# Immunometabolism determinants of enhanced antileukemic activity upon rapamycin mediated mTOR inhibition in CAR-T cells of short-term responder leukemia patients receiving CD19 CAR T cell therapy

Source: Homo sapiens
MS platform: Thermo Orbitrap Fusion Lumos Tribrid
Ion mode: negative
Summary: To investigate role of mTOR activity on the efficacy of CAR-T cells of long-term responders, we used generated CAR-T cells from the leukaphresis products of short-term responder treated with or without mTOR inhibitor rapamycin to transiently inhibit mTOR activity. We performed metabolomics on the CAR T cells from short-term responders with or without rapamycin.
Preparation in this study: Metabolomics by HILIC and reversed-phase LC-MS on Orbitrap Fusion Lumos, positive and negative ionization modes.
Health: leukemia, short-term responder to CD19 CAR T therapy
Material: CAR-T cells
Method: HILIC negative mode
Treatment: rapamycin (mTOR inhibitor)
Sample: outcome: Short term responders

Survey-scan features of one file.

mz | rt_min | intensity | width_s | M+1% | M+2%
221.8425 | 8.75 | 8.0e4 | 14 | - | -
196.9029 | 8.75 | 4.1e4 | 8 | - | -
259.8161 | 8.76 | 3.9e5 | 13 | - | -
258.8190 | 8.76 | 8.0e4 | 13 | - | -
116.0040 | 8.76 | 7.7e4 | 4 | - | -
253.8269 | 8.76 | 7.5e4 | 13 | - | -
256.8221 | 8.76 | 7.0e4 | 13 | - | -
118.0010 | 8.76 | 4.8e4 | 4 | - | -
128.9993 | 8.77 | 4.1e5 | 11 | - | -
96.9697 | 8.77 | 3.1e5 | 9 | - | -
160.9356 | 8.77 | 2.9e5 | 11 | - | -
116.0100 | 8.77 | 1.8e5 | 16 | - | -
139.8970 | 8.77 | 1.5e5 | 21 | - | -
78.9591 | 8.77 | 1.1e5 | 8 | - | -
132.9464 | 8.77 | 5.3e4 | 6 | - | -
174.0458 | 8.77 | 4.4e4 | 3 | - | -
130.9963 | 8.78 | 3.1e5 | 11 | - | -
211.0013 | 8.78 | 7.6e4 | 8 | - | -
267.0735 | 8.79 | 9.6e4 | 7 | - | -
137.9866 | 8.79 | 8.3e4 | 5 | - | -
179.8407 | 8.79 | 5.8e4 | 8 | - | -
191.0198 | 8.80 | 1.7e5 | 9 | - | -
175.0013 | 8.80 | 8.0e4 | 11 | - | -
181.8376 | 8.80 | 5.6e4 | 7 | - | -
170.0823 | 8.81 | 2.4e5 | 5 | 11 | -
213.0171 | 8.81 | 2.2e5 | 8 | - | -
275.0360 | 8.81 | 1.3e5 | 8 | - | -
215.8609 | 8.81 | 7.3e4 | 6 | - | -
173.0042 | 8.81 | 2.1e5 | 10 | - | -
195.0449 | 8.81 | 1.5e5 | 8 | - | -
129.9945 | 8.81 | 6.5e4 | 8 | - | -
157.9083 | 8.81 | 5.9e4 | 7 | - | -
131.9916 | 8.81 | 4.1e4 | 8 | - | -
239.9055 | 8.82 | 2.8e5 | 7 | 9 | 66
172.8425 | 8.82 | 2.0e5 | 8 | - | -
174.8396 | 8.82 | 1.9e5 | 8 | - | -
154.8688 | 8.82 | 1.5e5 | 11 | - | -
157.8628 | 8.82 | 1.4e5 | 11 | - | -
228.0281 | 8.82 | 1.2e5 | 9 | - | -
236.1055 | 8.82 | 1.1e5 | 11 | 15 | -
